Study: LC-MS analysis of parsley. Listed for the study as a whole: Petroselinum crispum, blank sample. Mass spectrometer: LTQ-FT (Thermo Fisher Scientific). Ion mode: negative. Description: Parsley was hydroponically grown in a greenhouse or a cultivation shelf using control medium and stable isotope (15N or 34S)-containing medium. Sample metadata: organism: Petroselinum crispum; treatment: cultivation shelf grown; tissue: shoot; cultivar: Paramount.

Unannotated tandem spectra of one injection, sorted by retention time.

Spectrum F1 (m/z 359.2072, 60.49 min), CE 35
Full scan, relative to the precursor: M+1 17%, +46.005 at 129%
- 151.1203|5
- 258.1271|11
- 279.0513|6
- 282.2950|6
- 283.3249|5
- 297.3288|17
- 315.2554|18
- 323.1824|5
- 326.0129|44
- 327.1910|29
- 340.2590|6
- 341.2441|100
- 343.2016|19

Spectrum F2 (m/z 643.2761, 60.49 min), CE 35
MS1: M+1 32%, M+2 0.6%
- 520.3268|4
- 521.3571|6
- 567.3782|6
- 568.4336|12
- 611.3019|46
- 612.3032|100

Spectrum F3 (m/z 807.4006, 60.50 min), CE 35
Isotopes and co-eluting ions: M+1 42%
- 273.3102|26
- 359.2474|100
- 372.8453|14
- 409.2851|14
- 469.1763|12
- 490.7974|18
- 506.3019|12
- 535.2803|20
- 571.6902|21
- 612.3346|14
- 632.7310|25
- 633.5050|15
- 638.2189|18
- 653.6943|19
- 684.1406|11
- 685.4128|17
- 690.9565|25
- 717.8212|57
- 718.9252|17
- 732.5104|11
- 747.1897|27
- 763.2349|53
- 764.2612|17
- 770.3290|12
- 771.0804|62
- 775.3730|13
- 781.0773|35
- 789.3179|18

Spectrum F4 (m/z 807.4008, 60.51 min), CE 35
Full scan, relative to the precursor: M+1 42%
- 358.9742|51
- 402.4398|8
- 403.3034|10
- 448.3191|11
- 495.9268|9
- 499.3980|12
- 569.5189|12
- 602.1025|12
- 613.4284|28
- 633.4158|15
- 638.5601|27
- 643.1586|10
- 644.4859|15
- 645.6870|17
- 655.6116|19
- 683.6998|8
- 691.3868|10
- 715.9634|17
- 719.5428|16
- 722.2622|8
- 730.4561|62
- 743.3192|9
- 744.4406|9
- 747.5587|15
- 755.4079|52
- 763.3610|100
- 775.2840|22
- 789.4950|21

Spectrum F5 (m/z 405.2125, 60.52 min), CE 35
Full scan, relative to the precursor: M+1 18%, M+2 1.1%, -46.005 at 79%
- 229.8043|5
- 244.9979|6
- 272.0590|5
- 275.2682|7
- 284.2194|15
- 291.1553|8
- 301.0787|5
- 307.0159|8
- 319.3076|5
- 331.1906|4
- 333.1430|9
- 343.0814|10
- 346.0604|4
- 359.2029|100
- 361.1996|12
- 373.3341|5
- 386.2680|12
- 387.2576|30

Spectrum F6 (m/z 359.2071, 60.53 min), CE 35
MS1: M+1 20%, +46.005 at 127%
- 279.2396|8
- 297.3263|32
- 315.2441|30
- 317.2066|4
- 323.2947|5
- 326.2580|79
- 327.1980|31
- 340.1902|7
- 341.2896|100
- 343.2876|10

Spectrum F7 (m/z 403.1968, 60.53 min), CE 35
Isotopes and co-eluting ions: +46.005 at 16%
- 125.0799|15
- 189.1064|7
- 241.2416|11
- 273.8763|24
- 279.8402|16
- 283.1860|24
- 289.2847|12
- 305.1052|39
- 315.3897|22
- 331.1289|9
- 334.9413|21
- 341.3018|13
- 343.3245|13
- 357.1084|100
- 359.0449|53
- 359.6829|6
- 361.1515|10
- 367.0828|34
- 371.0424|14
- 383.0025|7
- 385.2315|100
- 388.3906|14

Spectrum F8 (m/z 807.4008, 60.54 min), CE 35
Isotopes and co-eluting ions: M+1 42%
- 359.1669|12
- 367.1765|24
- 375.2433|22
- 404.2498|44
- 456.9525|21
- 465.3879|19
- 508.5151|18
- 515.5522|18
- 570.6834|26
- 595.5198|14
- 599.3788|12
- 615.1862|41
- 666.5350|17
- 693.2103|56
- 720.4023|34
- 721.8682|73
- 734.5707|29
- 745.4660|15
- 746.2454|35
- 761.6858|79
- 764.1216|100
- 764.7605|16
- 771.5622|16
- 776.4099|29
- 779.9240|29
- 786.3673|46
- 787.9162|38
- 789.7202|76

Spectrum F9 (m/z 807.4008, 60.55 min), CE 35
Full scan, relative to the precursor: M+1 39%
- 233.9210|32
- 251.2953|15
- 275.3001|22
- 278.8426|23
- 287.2906|27
- 318.1318|46
- 325.3430|15
- 358.8206|46
- 403.1081|21
- 459.4805|26
- 509.3511|40
- 525.3765|15
- 545.1669|34
- 564.2927|23
- 663.5527|42
- 672.8465|28
- 681.9848|30
- 689.3642|16
- 719.4050|23
- 721.4920|74
- 727.5681|24
- 743.9080|21
- 751.5038|79
- 757.5181|43
- 762.3530|53
- 763.2233|100
- 787.7526|29
- 788.3719|50

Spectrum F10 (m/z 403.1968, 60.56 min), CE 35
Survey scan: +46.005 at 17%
- 138.1808|6
- 149.0892|15
- 162.8568|11
- 170.8063|7
- 193.1752|10
- 201.0632|7
- 212.1613|10
- 231.1192|9
- 236.1782|11
- 237.1297|10
- 246.8625|10
- 261.1308|23
- 267.1213|7
- 285.2839|25
- 293.1089|15
- 305.2322|7
- 306.7726|14
- 313.3339|13
- 315.2892|6
- 321.3463|8
- 325.3839|6
- 339.3751|38
- 357.1867|100
- 359.2032|22
- 365.0734|5
- 375.0587|12
- 385.2328|76
- 388.0769|13

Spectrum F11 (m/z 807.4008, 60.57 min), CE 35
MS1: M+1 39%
- 329.3860|12
- 359.2330|79
- 417.2831|34
- 421.8241|20
- 424.2670|37
- 540.4645|13
- 550.2491|36
- 567.0886|13
- 605.2740|38
- 627.8731|15
- 630.4706|100
- 631.5364|23
- 657.3981|57
- 690.5410|30
- 703.2081|19
- 716.0538|19
- 736.5663|28
- 740.2490|38
- 758.6202|13
- 762.6540|19
- 763.5109|32
- 764.6317|34
- 776.2619|16
- 778.2159|25
- 779.5359|18
- 785.7100|34
- 789.3156|18
- 790.2275|26

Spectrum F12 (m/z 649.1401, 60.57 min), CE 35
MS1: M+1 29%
- 459.3250|5
- 472.5350|6
- 473.4273|6
- 523.2855|5
- 563.5681|9
- 572.6441|10
- 605.2815|100
- 616.4872|4
- 627.3448|8
- 631.3243|9
- 633.1950|7

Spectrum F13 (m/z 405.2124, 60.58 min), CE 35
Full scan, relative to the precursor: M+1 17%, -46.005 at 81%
- 142.9901|10
- 144.1502|9
- 203.1964|7
- 207.9421|4
- 234.1546|28
- 242.0492|18
- 264.2421|5
- 274.3079|7
- 290.3483|34
- 291.2067|6
- 292.8085|24
- 304.3785|6
- 310.9791|100
- 327.4014|12
- 342.3652|7
- 360.3485|59
- 362.4008|6
- 374.2715|6
- 379.3972|12
- 387.3116|7
- 389.2887|17
- 390.1718|11
- 391.4507|23

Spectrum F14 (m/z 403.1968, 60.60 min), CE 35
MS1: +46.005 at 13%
- 150.9102|7
- 218.2361|9
- 219.0395|5
- 237.2782|9
- 248.9637|19
- 261.1789|21
- 273.2372|18
- 303.2932|10
- 305.2386|4
- 307.2715|11
- 330.7868|16
- 339.3415|9
- 341.2665|47
- 343.3542|11
- 345.2889|19
- 356.8518|29
- 359.2198|23
- 361.2366|41
- 365.2278|6
- 371.0558|8
- 385.2423|100
- 389.4724|20

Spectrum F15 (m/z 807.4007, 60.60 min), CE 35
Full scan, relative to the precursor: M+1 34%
- 299.9261|51
- 360.0371|30
- 367.3139|20
- 401.0775|26
- 404.0754|16
- 519.5638|26
- 530.2542|16
- 532.4452|28
- 543.4286|22
- 573.0690|36
- 622.1864|29
- 643.2722|21
- 643.9551|28
- 687.8245|17
- 694.8670|29
- 702.6359|48
- 710.1746|31
- 728.6346|15
- 733.3585|20
- 745.5649|16
- 748.6268|23
- 760.0333|29
- 764.5775|40
- 775.8337|100
- 776.5134|39
- 789.3430|22
- 790.0895|47
- 790.7106|95

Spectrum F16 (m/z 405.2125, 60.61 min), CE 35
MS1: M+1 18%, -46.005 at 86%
- 133.0375|22
- 166.8810|14
- 190.8703|19
- 199.2293|13
- 246.2159|13
- 265.2326|15
- 289.1427|4
- 290.2926|28
- 291.0427|11
- 293.0988|8
- 310.8992|100
- 314.3235|7
- 326.3268|21
- 327.3907|10
- 332.3035|16
- 336.0454|27
- 342.3385|35
- 360.0232|40
- 362.1259|55
- 362.9764|13
- 370.2295|62
- 374.4375|20
- 375.9947|7
- 387.9067|48
- 388.9772|53

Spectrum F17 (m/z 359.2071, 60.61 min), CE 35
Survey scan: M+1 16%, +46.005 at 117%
- 186.0716|5
- 231.2599|6
- 245.1989|9
- 257.1943|5
- 279.3308|7
- 281.2182|7
- 297.1472|23
- 298.2700|10
- 304.8001|5
- 314.1136|12
- 315.9521|12
- 325.1806|6
- 327.1947|8
- 328.2964|6
- 331.0872|4
- 341.3422|100
- 342.3108|43
- 343.2185|17
- 351.1587|11

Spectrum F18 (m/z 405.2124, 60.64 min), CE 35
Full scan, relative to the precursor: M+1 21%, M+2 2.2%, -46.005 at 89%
- 188.0079|15
- 192.1127|12
- 208.1688|6
- 292.9854|17
- 297.2272|5
- 310.9665|24
- 328.4031|8
- 342.3090|12
- 344.7809|5
- 352.2718|9
- 358.0598|13
- 360.2804|100
- 363.1128|8
- 370.0371|16
- 387.4568|18
- 388.2051|30
- 389.1928|27

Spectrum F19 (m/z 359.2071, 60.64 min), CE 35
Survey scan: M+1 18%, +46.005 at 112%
- 285.3276|4
- 286.2236|5
- 300.2008|16
- 314.1193|4
- 315.2618|6
- 316.1946|14
- 323.3235|4
- 341.3509|98
- 342.2615|100
- 343.3521|4

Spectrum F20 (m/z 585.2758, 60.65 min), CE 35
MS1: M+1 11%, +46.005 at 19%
- 253.1698|12
- 269.1144|15
- 272.1867|21
- 285.1708|26
- 286.1415|40
- 291.2891|28
- 301.0911|12
- 358.3702|11
- 359.1547|44
- 388.2822|36
- 397.2244|49
- 417.4692|11
- 462.1862|50
- 463.1999|22
- 497.2004|21
- 513.6247|17
- 518.2890|19
- 525.5113|16
- 539.2499|49
- 541.4313|88
- 548.4114|15
- 549.4245|12
- 555.6526|39
- 556.9622|12
- 562.3497|36
- 563.3309|88
- 567.3203|100
- 568.3222|70

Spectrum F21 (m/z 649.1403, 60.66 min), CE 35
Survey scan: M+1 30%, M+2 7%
- 239.8715|5
- 269.2768|6
- 298.1757|9
- 299.1301|14
- 318.2758|6
- 321.2672|5
- 355.2294|5
- 405.1239|5
- 465.0794|6
- 473.4335|5
- 475.4492|5
- 515.8356|8
- 548.1399|5
- 560.6364|7
- 563.5913|12
- 564.5271|7
- 587.3214|6
- 599.5577|7
- 603.8655|11
- 604.6656|6
- 605.5900|14
- 606.3914|100
- 613.4912|5
- 618.3062|12
- 619.2894|5
- 629.7042|10
- 631.2330|6
- 632.3427|16

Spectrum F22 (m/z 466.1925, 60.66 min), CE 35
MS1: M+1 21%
- 152.9656|33
- 257.2440|10
- 333.2083|10
- 334.1898|10
- 359.0327|100
- 369.0595|8
- 386.3859|10
- 402.2971|37
- 403.0004|27
- 403.6501|8
- 405.4131|6
- 419.2607|35
- 420.4590|39
- 421.7673|15
- 422.4676|23
- 430.2549|9
- 436.1137|6
- 448.0529|16
- 449.0774|32

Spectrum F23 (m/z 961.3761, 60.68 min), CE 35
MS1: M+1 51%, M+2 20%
- 563.2225|100
- 564.3948|6
- 587.2913|11
- 605.2861|4
- 631.0959|13
- 917.3472|53

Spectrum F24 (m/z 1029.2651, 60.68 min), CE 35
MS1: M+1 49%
- 304.1503|10
- 377.0249|12
- 387.2992|7
- 645.2023|5
- 668.3669|9
- 671.8477|6
- 722.7287|11
- 887.7344|10
- 915.6641|17
- 923.1503|10
- 941.4601|26
- 947.2462|5
- 976.3188|6
- 984.9091|100
- 985.6138|41
- 992.5315|12
- 1010.6985|23

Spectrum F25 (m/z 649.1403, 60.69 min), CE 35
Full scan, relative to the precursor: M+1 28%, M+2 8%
- 298.2816|4
- 438.2057|8
- 442.5366|4
- 489.1945|4
- 564.7829|5
- 573.4745|5
- 585.3438|4
- 587.6159|7
- 590.6266|5
- 604.0775|8
- 605.3835|10
- 606.3041|100
- 608.1019|4
- 611.9380|7
- 632.1605|30
- 634.5876|12

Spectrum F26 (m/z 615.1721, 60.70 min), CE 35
- 271.0760|4
- 307.1509|11
- 349.1525|12
- 424.9878|7
- 427.2855|30
- 451.1286|17
- 467.3762|7
- 469.0648|100
- 471.2042|74
- 509.3365|8
- 513.2341|22
- 525.3804|6
- 529.1768|6
- 553.3900|30
- 570.4554|14
- 571.3336|17
- 585.2980|6
- 596.4871|13
- 597.4492|8

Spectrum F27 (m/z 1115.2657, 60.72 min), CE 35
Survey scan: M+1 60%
- 367.1641|5
- 561.3260|5
- 568.4427|56
- 658.9506|7
- 746.0344|18
- 841.7902|4
- 862.8662|24
- 866.4846|50
- 894.3967|9
- 1026.2644|19
- 1027.2418|100
- 1041.3376|13
- 1051.4369|6
- 1054.4360|18
- 1071.0701|98
- 1096.6080|15

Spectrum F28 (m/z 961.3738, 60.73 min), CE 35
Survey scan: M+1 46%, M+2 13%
- 563.3251|100
- 565.3722|5
- 587.3239|28
- 631.1570|19
- 917.4288|35

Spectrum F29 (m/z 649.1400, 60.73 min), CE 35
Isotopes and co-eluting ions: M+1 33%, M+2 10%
- 283.1331|7
- 284.3437|16
- 299.1422|11
- 487.3901|10
- 564.4524|9
- 606.2644|100
- 631.3892|10
- 632.2712|12

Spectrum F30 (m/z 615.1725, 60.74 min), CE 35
- 307.1067|28
- 325.0507|4
- 349.1403|7
- 367.1593|5
- 424.9688|6
- 427.3000|39
- 450.6843|7
- 451.3464|16
- 467.2464|9
- 468.3196|19
- 469.2917|67
- 471.2277|100
- 509.3143|18
- 513.3273|30
- 525.3533|9
- 542.3891|6
- 553.3605|32
- 570.7257|11
- 571.3845|17
- 596.4086|9
- 597.3389|13

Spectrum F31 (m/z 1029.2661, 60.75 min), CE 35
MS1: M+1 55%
- 291.2162|4
- 306.1428|4
- 451.3687|5
- 483.3393|15
- 582.1862|9
- 674.2524|9
- 684.1211|9
- 686.3494|7
- 755.4553|14
- 826.5052|9
- 884.2402|12
- 885.6273|15
- 889.7776|14
- 938.6075|6
- 942.4948|7
- 965.6677|8
- 983.4001|8
- 985.3085|100
- 996.3594|50
- 1007.1255|19

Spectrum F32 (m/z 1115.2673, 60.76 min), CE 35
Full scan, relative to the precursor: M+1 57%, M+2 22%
- 581.1687|10
- 659.4491|5
- 709.4073|5
- 719.2952|18
- 791.3597|10
- 799.3373|4
- 816.4114|11
- 819.3722|5
- 854.1570|5
- 934.8287|4
- 937.6125|7
- 938.5131|9
- 985.3036|18
- 1027.3898|100
- 1070.4868|28
- 1071.2142|21
- 1083.7717|16
- 1085.4175|12
- 1092.8384|7
- 1096.4927|9
- 1097.4988|8

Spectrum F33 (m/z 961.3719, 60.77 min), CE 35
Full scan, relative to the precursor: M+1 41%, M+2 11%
- 563.2641|100
- 564.4139|9
- 587.2661|14
- 605.3904|4
- 631.2259|20
- 917.4634|23
- 943.0747|9

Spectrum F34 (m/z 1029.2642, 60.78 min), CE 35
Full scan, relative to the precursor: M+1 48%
- 563.2200|10
- 639.4539|6
- 658.0893|7
- 659.1171|7
- 681.1479|4
- 722.2656|5
- 786.9476|4
- 820.9036|6
- 824.3795|4
- 865.1029|5
- 925.5939|7
- 930.1854|5
- 937.6899|5
- 941.7762|5
- 966.8849|8
- 985.1337|100
- 1010.9587|8
- 1011.8314|6

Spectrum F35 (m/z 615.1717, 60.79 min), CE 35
- 307.1660|20
- 311.1050|4
- 349.2170|12
- 425.2921|8
- 427.2305|56
- 451.1028|29
- 453.4067|4
- 467.3283|20
- 468.2852|27
- 469.2638|81
- 471.2112|100
- 509.2289|9
- 512.6891|6
- 513.3759|22
- 552.8134|11
- 553.4154|34
- 570.2715|9
- 571.3515|19
- 593.4001|4
- 597.3564|21

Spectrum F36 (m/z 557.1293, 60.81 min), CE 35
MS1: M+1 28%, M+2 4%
- 513.1654|100
- 534.7750|6

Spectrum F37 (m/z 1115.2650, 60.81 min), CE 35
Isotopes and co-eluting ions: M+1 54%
- 441.3289|7
- 525.3062|23
- 658.6699|12
- 659.3059|14
- 744.1615|12
- 914.4237|20
- 921.3782|25
- 953.8192|26
- 999.5461|7
- 1025.5872|28
- 1026.9385|100
- 1027.5804|23
- 1051.8765|7
- 1071.0602|38
- 1073.7300|15
- 1087.7190|6
- 1097.5110|37

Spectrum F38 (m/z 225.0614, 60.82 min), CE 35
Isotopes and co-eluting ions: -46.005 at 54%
- 179.0301|100
- 181.1109|5
- 207.1016|57
- 208.9970|6

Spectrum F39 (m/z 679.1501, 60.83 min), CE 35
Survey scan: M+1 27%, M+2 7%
- 635.3412|100

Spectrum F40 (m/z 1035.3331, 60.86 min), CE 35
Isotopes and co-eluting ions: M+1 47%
- 605.2658|29
- 639.3218|19
- 659.2520|12
- 660.5441|13
- 806.9067|36
- 848.9805|35
- 851.7457|51
- 858.5896|11
- 875.7235|7
- 883.0084|12
- 899.6130|19
- 905.6431|27
- 947.3961|11
- 958.7678|72
- 984.4680|15
- 991.4861|100
- 1004.0308|30
- 1017.9073|18

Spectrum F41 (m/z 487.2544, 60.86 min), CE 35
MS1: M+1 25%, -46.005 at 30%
- 381.1327|9
- 441.1958|100
- 443.1515|5
- 451.7115|7

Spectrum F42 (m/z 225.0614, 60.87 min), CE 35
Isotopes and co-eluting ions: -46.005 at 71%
- 178.9747|100
- 181.1258|7
- 207.1142|60

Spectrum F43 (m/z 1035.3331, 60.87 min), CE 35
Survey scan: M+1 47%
- 557.3395|16
- 563.1221|14
- 613.4465|8
- 673.3517|20
- 674.2090|16
- 874.8098|6
- 892.3770|12
- 949.6719|11
- 991.7039|7
- 992.7250|100
- 993.5387|6

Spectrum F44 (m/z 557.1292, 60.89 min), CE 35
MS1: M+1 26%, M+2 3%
- 471.2947|4
- 513.1738|100
- 534.9155|5

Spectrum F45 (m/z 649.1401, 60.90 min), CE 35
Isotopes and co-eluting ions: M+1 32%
- 604.2393|5
- 605.2886|100
- 630.2282|7
- 631.5846|5

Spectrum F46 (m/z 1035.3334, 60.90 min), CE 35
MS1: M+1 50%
- 307.0044|19
- 520.4407|24
- 537.6707|24
- 665.5309|22
- 684.8653|18
- 725.5173|16
- 796.0782|33
- 841.5957|61
- 947.2180|51
- 947.8829|8
- 991.4852|52
- 999.5845|100
- 1004.4504|53
- 1017.1123|32

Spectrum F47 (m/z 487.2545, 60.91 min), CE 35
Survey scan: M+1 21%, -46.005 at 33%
- 441.1155|100
- 451.5045|5
- 469.1728|7

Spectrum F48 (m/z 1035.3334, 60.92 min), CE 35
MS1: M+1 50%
- 398.3182|31
- 587.0505|18
- 629.9664|31
- 653.2246|72
- 797.4639|24
- 825.9362|50
- 835.3809|44
- 895.4763|22
- 937.0295|19
- 991.4858|29
- 992.0925|17
- 1000.3337|96
- 1014.7510|100

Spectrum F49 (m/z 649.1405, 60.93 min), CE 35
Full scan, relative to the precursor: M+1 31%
- 605.2553|100
- 630.2987|10
- 631.2625|6

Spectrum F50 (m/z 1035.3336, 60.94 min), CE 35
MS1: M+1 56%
- 305.9583|8
- 466.2573|38
- 477.2932|12
- 504.1734|10
- 567.0914|100
- 609.1284|7
- 673.4002|14
- 675.9740|24
- 693.3019|36
- 779.3386|13
- 813.1725|49
- 861.0396|8
- 865.0873|30
- 866.5238|66
- 900.5710|11
- 909.0085|39
- 949.4417|17
- 983.4019|18
- 989.0991|61
- 990.0781|35
- 990.8241|34
- 991.4744|32
- 997.0640|14
- 999.2471|29
- 1002.7954|11
- 1013.6543|30
- 1016.5983|36
- 1017.4863|15

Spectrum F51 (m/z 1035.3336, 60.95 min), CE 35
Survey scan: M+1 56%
- 566.3478|59
- 583.2043|100
- 605.4159|34
- 760.0993|27
- 802.1399|32
- 823.3860|43
- 824.4541|43
- 869.5632|68
- 901.3657|34
- 916.3215|43
- 957.3744|14
- 973.7744|14
- 992.0217|69
- 1003.3577|81
- 1017.4529|36
